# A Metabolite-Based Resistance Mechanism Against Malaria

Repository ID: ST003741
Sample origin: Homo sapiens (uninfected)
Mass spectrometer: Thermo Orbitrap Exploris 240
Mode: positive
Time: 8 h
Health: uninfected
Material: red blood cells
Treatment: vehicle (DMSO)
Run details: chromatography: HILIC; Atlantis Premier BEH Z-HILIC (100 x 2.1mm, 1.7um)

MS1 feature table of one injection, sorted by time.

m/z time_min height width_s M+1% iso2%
291.133 3.01 6.7e4 14 21 -
707.239 3.01 4.9e4 24 - -
61.048 3.03 1.8e5 27 - -
862.312 3.03 1.3e5 16 67 -
706.218 3.03 6.5e4 27 - -
146.060 3.03 4.5e4 11 - -
493.280 3.04 8.0e4 11 - -
246.187 3.04 7.5e4 13 27 -
85.076 3.04 5.1e4 20 - -
195.122 3.06 4.4e5 17 - -
245.128 3.06 3.2e5 16 15 8
201.138 3.06 2.5e5 10 - -
203.183 3.06 1.5e5 10 - -
291.181 3.06 7.2e4 15 - -
293.149 3.06 6.7e4 16 21 -
61.786 3.06 5.8e4 17 - -
878.307 3.06 5.6e4 26 58 -
184.985 3.08 2.6e5 6 8 -
248.141 3.08 2.1e5 8 9 9
305.197 3.08 1.8e5 16 - -
301.094 3.08 7.7e4 28 - -
212.164 3.08 7.4e4 19 - -
261.123 3.08 6.7e4 19 - -
200.164 3.08 5.6e4 40 - -
264.136 3.08 5.5e4 21 - -
247.137 3.09 2.1e5 14 - -
269.126 3.09 2.0e5 14 - -
285.120 3.09 1.4e5 27 18 -
684.163 3.09 1.0e5 59 57 -
185.165 3.09 4.6e4 18 - -
276.180 3.11 3.0e5 17 17 -
190.107 3.11 2.6e5 13 - -
285.099 3.11 1.2e5 16 17 -
256.300 3.11 4.8e4 45 - -
130.064 3.11 4.4e4 11 - -
240.102 3.12 1.2e5 21 - -
263.146 3.12 6.0e4 25 - -
247.154 3.14 1.7e5 13 - -
360.202 3.14 7.4e4 12 40 -
263.131 3.14 6.2e4 30 - -
247.129 3.14 5.0e4 9 - -
249.147 3.15 6.6e4 6 - -
321.191 3.17 6.4e4 26 - -
174.149 3.18 1.4e5 17 10 -
218.126 3.18 7.1e4 18 - -
376.197 3.18 4.6e4 17 - -
130.159 3.20 3.3e5 31 - -
83.060 3.20 2.6e5 7 - -
130.108 3.20 9.7e4 15 - -
115.063 3.20 4.5e4 17 - -
111.091 3.21 2.4e5 27 - -
218.147 3.23 3.2e5 6 - -
184.985 3.23 2.6e5 18 - -
85.028 3.23 7.7e4 18 - -
83.060 3.26 2.4e5 9 - -
144.982 3.26 1.8e5 111 - -
100.112 3.26 8.9e4 6 - -
85.027 3.26 5.1e4 17 - -
196.126 3.26 4.4e4 53 - -
439.382 3.26 4.3e4 65 - -
219.136 3.28 2.2e5 17 - -
185.128 3.28 1.1e5 21 - -
85.028 3.29 6.2e4 16 - -
159.065 3.29 5.9e4 17 - -
218.127 3.31 8.5e4 12 - -
69.045 3.31 6.5e4 28 - -
833.306 3.31 5.7e4 17 56 -
218.145 3.32 4.3e5 18 - -
220.145 3.32 2.2e5 17 - -
375.321 3.32 8.5e4 50 - -
218.180 3.32 5.7e4 4 - -
227.125 3.32 4.8e4 18 - -
240.120 3.32 4.6e4 18 - -
185.983 3.34 2.6e5 17 - -
61.084 3.34 1.2e5 14 - -
318.148 3.34 4.5e4 16 - -
84.081 3.35 1.5e5 23 - -
708.510 3.35 7.4e4 41 - -
218.151 3.37 1.1e5 12 - -
168.065 3.39 1.3e5 84 - -
88.075 3.40 1.5e5 70 - -
83.060 3.42 2.6e5 7 - -
195.122 3.45 4.2e5 25 - -
61.048 3.45 1.7e5 85 - -
85.076 3.46 4.2e5 5 - -
147.117 3.46 1.6e5 5 - -
98.071 3.46 1.3e5 4 - -
101.071 3.46 6.7e4 7 - -
124.087 3.46 5.9e4 6 - -
160.133 3.51 7.4e4 19 - -
83.060 3.52 2.2e5 5 - -
60.081 3.54 1.4e5 9 - -
279.133 3.55 1.6e5 24 17 -
83.060 3.57 2.5e5 17 - -
147.117 3.59 2.2e5 20 - -
224.164 3.59 9.3e4 19 - -
231.170 3.59 5.8e4 22 - -
104.099 3.62 8.9e4 10 - -
104.078 3.62 8.7e4 7 - -
104.093 3.62 4.9e4 6 - -
184.985 3.63 2.9e5 46 8 -
104.114 3.63 1.3e5 15 - -
276.101 3.63 1.1e5 19 - -
104.136 3.63 8.5e4 4 - -
104.088 3.63 5.0e4 21 - -
284.206 3.65 1.0e5 29 - -
60.081 3.66 8.7e4 4 - -
192.121 3.66 5.2e4 27 - -
84.081 3.68 1.4e5 76 - -
104.110 3.69 4.6e5 8 - -
104.090 3.69 7.5e4 10 - -
104.078 3.71 1.0e5 11 - -
207.206 3.71 8.5e4 12 - -
243.183 3.71 7.3e4 15 - -
184.108 3.71 6.5e4 23 - -
76.039 3.73 3.0e5 5 - -
60.081 3.73 7.3e4 10 - -
540.446 3.73 5.5e4 36 - -
105.104 3.76 4.7e5 20 7 -
146.117 3.77 5.4e4 24 - -
261.130 3.79 5.0e4 19 - -
217.104 3.79 4.3e4 24 - -
104.111 3.80 3.0e5 9 - -
104.122 3.80 1.2e5 6 - -
104.094 3.80 1.0e5 10 - -
130.097 3.80 8.5e4 24 - -
104.124 3.80 6.8e4 7 - -
104.114 3.82 1.1e5 9 - -
91.032 3.82 4.5e4 17 - -
186.149 3.85 3.6e5 5 - -
83.060 3.85 2.6e5 23 - -
147.117 3.85 1.6e5 6 - -
237.046 3.86 1.4e5 23 9 -
214.039 3.88 4.8e4 10 - -
214.143 3.91 1.5e5 17 16 -
184.133 3.91 4.9e4 21 - -
198.149 3.93 1.0e5 30 - -
708.510 3.94 6.5e4 51 - -
160.126 3.99 4.4e4 8 - -
195.122 4.00 4.3e5 16 - -
292.096 4.00 1.1e5 18 14 -
76.076 4.02 4.7e5 3 - -
76.039 4.02 2.8e5 19 - -
281.149 4.05 1.3e5 20 21 -
75.055 4.06 1.2e5 17 - -
240.180 4.06 6.5e4 46 - -
160.129 4.08 1.7e5 7 - -
187.152 4.08 1.6e5 26 - -
160.140 4.10 5.0e4 16 - -
101.059 4.13 3.4e5 19 - -
194.117 4.13 1.7e5 32 - -
206.121 4.13 1.5e5 21 15 -
273.138 4.13 1.5e5 49 - -
651.144 4.13 1.5e5 17 - -
174.149 4.13 1.1e5 21 12 -
161.130 4.14 9.9e4 16 - -
246.133 4.14 7.5e4 17 - -
123.941 4.14 4.3e4 17 - -
307.043 4.16 1.7e5 20 12 -
259.123 4.16 7.7e4 44 - -
107.967 4.16 5.1e4 16 - -
269.088 4.17 4.7e5 20 10 -
170.117 4.17 1.6e5 58 11 -
152.147 4.17 1.6e5 5 8 -
375.321 4.17 1.5e5 16 28 -
201.975 4.17 1.5e5 7 - -
313.125 4.17 7.8e4 13 - -
203.971 4.17 7.0e4 11 - -
654.131 4.17 6.8e4 20 - -
272.233 4.17 5.2e4 11 - -
78.080 4.17 5.0e4 15 - -
137.046 4.19 4.2e5 22 - -
374.301 4.19 2.6e5 12 21 -
291.070 4.19 1.8e5 22 - -
152.118 4.19 1.5e5 10 - -
691.244 4.19 5.9e4 15 45 -
388.316 4.19 5.2e4 26 - -
653.140 4.19 4.9e4 16 - -
160.136 4.20 1.6e5 17 16 -
202.973 4.20 7.3e4 13 - -
652.148 4.20 6.2e4 16 - -
393.338 4.22 1.3e5 22 22 -
160.129 4.23 1.7e5 11 - -
152.118 4.25 1.4e5 4 11 -
287.154 4.25 8.7e4 57 - -
77.073 4.25 7.9e4 15 - -
74.071 4.25 6.2e4 14 - -
76.077 4.28 1.1e5 7 - -
125.107 4.28 5.1e4 75 - -
160.129 4.30 9.4e4 9 - -
161.130 4.30 6.3e4 8 - -
90.091 4.37 5.5e5 7 - -
76.039 4.37 2.7e5 19 - -
83.060 4.37 2.4e5 19 - -
184.985 4.39 2.9e5 23 - -
130.159 4.39 2.7e5 24 - -
111.091 4.42 2.3e5 13 - -
176.128 4.42 4.7e4 21 - -
428.204 4.44 9.0e4 18 23 -
194.117 4.45 1.9e5 7 - -
195.122 4.48 4.4e5 37 - -
184.108 4.48 1.6e5 16 - -
237.046 4.48 1.1e5 20 - -
204.126 4.51 2.4e5 4 - -
167.089 4.51 2.0e5 6 - -
72.081 4.53 1.2e5 30 - -
365.127 4.56 1.7e5 46 - -
707.490 4.56 8.9e4 62 47 -
76.039 4.58 3.0e5 21 - -
100.112 4.58 1.1e5 61 - -
196.126 4.58 4.7e4 52 - -
171.149 4.59 3.0e5 56 - -
111.091 4.59 2.3e5 6 - -
260.124 4.59 2.1e5 17 12 -
85.028 4.62 5.0e4 5 - -
69.045 4.62 4.7e4 72 - -
190.126 4.64 4.6e4 192 - -
83.060 4.65 2.6e5 29 5 -
205.120 4.65 1.2e5 8 - -
382.179 4.65 6.6e4 21 - -
172.133 4.67 2.7e5 59 - -
246.090 4.68 5.0e5 19 - -
139.119 4.68 4.2e5 5 - -
171.103 4.68 2.1e5 6 - -
706.218 4.68 8.5e4 17 - -
111.055 4.68 6.0e4 60 - -
268.072 4.68 5.6e4 16 - -
660.213 4.70 5.4e4 24 - -
251.185 4.71 1.1e5 112 - -
172.111 4.71 4.4e4 5 - -
284.046 4.73 6.6e4 11 - -
700.136 4.73 5.1e4 22 - -
684.163 4.73 4.8e4 37 - -
204.082 4.73 4.6e4 13 - -
195.122 4.74 3.8e5 9 - -
167.083 4.74 5.4e4 10 - -
106.086 4.76 2.3e5 4 - -
247.094 4.76 5.7e4 18 - -
290.116 4.76 4.8e4 15 - -
282.152 4.76 4.7e4 17 - -
367.143 4.76 4.7e4 17 - -
174.038 4.77 4.3e5 7 11 -
171.103 4.77 3.1e5 6 - -
173.109 4.77 3.0e5 10 - -
205.120 4.77 2.4e5 7 - -
198.160 4.77 6.4e4 31 - -
60.044 4.79 5.2e5 6 - -
212.106 4.79 7.2e4 19 - -
620.166 4.79 6.5e4 34 - -
309.037 4.79 4.4e4 15 - -
125.097 4.80 4.6e4 15 - -
281.149 4.82 2.7e5 17 - -
276.101 4.82 7.4e4 15 - -
260.106 4.82 5.3e4 22 - -
368.219 4.82 4.8e4 25 - -
302.116 4.84 3.3e5 18 19 -
196.094 4.84 1.5e5 14 - -
495.342 4.84 1.1e5 18 - -
268.011 4.84 6.1e4 14 - -
187.126 4.84 5.5e4 55 - -
781.254 4.85 5.1e5 18 54 13
100.112 4.85 9.5e4 6 - -
350.185 4.85 6.3e4 17 - -
388.082 4.85 5.7e4 11 - -
204.107 4.85 5.7e4 13 - -
415.086 4.85 4.6e4 10 - -
205.120 4.87 3.4e5 6 - -
121.084 4.87 2.8e5 18 - -
172.101 4.87 7.5e4 6 - -
353.100 4.87 6.3e4 13 - -
103.054 4.87 6.3e4 14 - -
68.464 4.87 5.8e4 30 - -
171.103 4.88 4.2e5 11 - -
137.071 4.88 4.1e5 15 - -
166.081 4.88 2.1e5 16 - -
787.274 4.88 1.9e5 18 46 -
224.128 4.88 9.6e4 19 - -
172.111 4.88 8.9e4 8 - -
558.201 4.88 7.8e4 17 - -
325.248 4.88 5.9e4 19 - -
294.128 4.88 5.8e4 9 - -
410.064 4.88 5.1e4 8 - -
496.345 4.88 4.5e4 16 - -
149.059 4.90 2.3e5 14 - -
166.091 4.90 1.9e5 9 - -
155.080 4.90 9.0e4 14 - -
336.169 4.90 7.5e4 28 - -
387.084 4.90 5.5e4 17 - -
173.103 4.90 5.4e4 14 - -
298.273 4.90 5.3e4 38 - -
779.258 4.90 5.0e4 14 - -
60.044 4.91 5.2e5 25 - -
166.082 4.91 1.7e5 6 - -
131.049 4.91 1.1e5 16 - -
168.090 4.91 1.1e5 19 - -
166.080 4.91 8.6e4 13 - -
204.102 4.91 7.6e4 4 - -
452.321 4.91 6.4e4 18 29 -
242.113 4.91 4.9e4 6 - -
409.066 4.91 4.5e4 18 - -
542.206 4.93 8.5e4 27 - -
138.074 4.93 6.6e4 6 - -
681.482 4.93 5.4e4 42 - -
393.104 4.93 4.5e4 20 - -
207.113 4.93 4.3e4 14 - -
166.090 4.96 4.1e5 14 13 -
139.121 4.96 8.1e4 7 - -
420.331 4.96 6.2e4 35 - -
172.152 4.96 4.7e4 12 - -
619.162 4.99 1.8e5 59 - -
182.129 4.99 5.3e4 18 - -
680.479 5.00 9.5e4 67 - -
745.274 5.00 8.0e4 14 - -
819.290 5.00 8.0e4 22 - -
226.105 5.00 7.3e4 25 - -
326.378 5.00 5.3e4 10 - -
294.227 5.00 4.8e4 42 - -
232.129 5.02 7.5e4 12 - -
244.190 5.02 7.0e4 9 - -
159.121 5.02 6.5e4 17 - -
520.332 5.02 4.9e4 101 - -
76.039 5.04 3.8e5 68 - -
461.358 5.04 2.2e5 25 - -
120.102 5.04 1.5e5 52 - -
748.273 5.05 3.8e5 21 - -
145.049 5.05 3.0e5 19 - -
85.028 5.05 2.2e5 23 - -
85.027 5.05 1.7e5 16 - -
277.104 5.05 5.5e4 29 - -
158.117 5.07 5.5e5 23 - -
85.028 5.07 3.7e5 17 - -
243.170 5.07 1.3e5 20 - -
102.091 5.07 1.2e5 9 - -
162.112 5.07 1.1e5 12 - -
116.070 5.07 7.4e4 16 - -
124.039 5.07 5.9e4 15 - -
407.238 5.08 4.8e5 12 22 -
204.112 5.08 4.1e5 16 - -
275.053 5.08 1.3e5 17 - -
341.243 5.08 8.8e4 8 - -
257.006 5.08 7.5e4 11 - -
184.144 5.08 5.2e4 26 - -
313.125 5.08 5.0e4 15 - -
319.116 5.10 1.5e5 8 - -
188.128 5.10 1.5e5 63 - -
204.150 5.10 1.4e5 15 - -
754.287 5.10 1.1e5 19 - -
100.112 5.10 8.9e4 8 - -
173.128 5.10 8.4e4 17 - -
447.202 5.10 8.0e4 12 - -
204.153 5.10 7.4e4 20 - -
198.160 5.10 7.3e4 18 - -
166.134 5.10 6.1e4 22 - -
60.080 5.10 5.3e4 22 - -
133.099 5.11 2.6e5 17 - -
204.083 5.11 2.5e5 9 - -
204.141 5.11 2.0e5 8 - -
234.027 5.11 1.2e5 19 - -
749.276 5.11 1.1e5 16 - -
204.168 5.11 1.0e5 15 - -
794.546 5.11 7.1e4 25 - -
663.452 5.11 7.1e4 15 - -
269.088 5.11 6.3e4 16 - -
204.106 5.13 2.2e5 8 - -
204.139 5.13 1.8e5 13 - -
146.980 5.13 8.8e4 74 - -
204.074 5.13 6.1e4 12 - -
89.071 5.13 5.5e4 15 - -
578.296 5.13 4.6e4 6 - -
204.081 5.14 1.3e5 14 - -
204.088 5.14 1.2e5 14 - -
206.123 5.14 9.8e4 9 - -
204.157 5.14 9.6e4 20 - -
204.174 5.14 7.8e4 6 - -
204.070 5.14 7.6e4 6 - -
137.046 5.14 6.8e4 15 - -
681.482 5.14 6.7e4 26 - -
321.111 5.14 6.1e4 11 - -
252.134 5.14 5.1e4 5 - -
276.051 5.14 4.8e4 8 - -
195.122 5.16 4.0e5 17 - -
138.115 5.16 2.7e5 18 - -
134.108 5.16 1.2e5 14 - -
181.988 5.16 1.2e5 75 - -
277.049 5.16 4.8e4 17 - -
140.961 5.16 4.3e4 31 - -
204.134 5.17 2.8e5 5 - -
204.046 5.17 1.1e5 10 - -
139.122 5.17 1.1e5 16 - -
341.098 5.17 7.1e4 11 - -
204.093 5.17 6.3e4 4 - -
206.123 5.17 5.6e4 8 - -
785.225 5.17 4.7e4 6 - -
85.028 5.19 3.2e5 6 - -
204.101 5.19 1.2e5 7 - -
307.043 5.19 9.3e4 13 - -
769.251 5.19 6.9e4 18 - -
540.446 5.19 5.1e4 17 - -
244.190 5.19 5.0e4 19 - -
619.183 5.19 4.7e4 6 - -
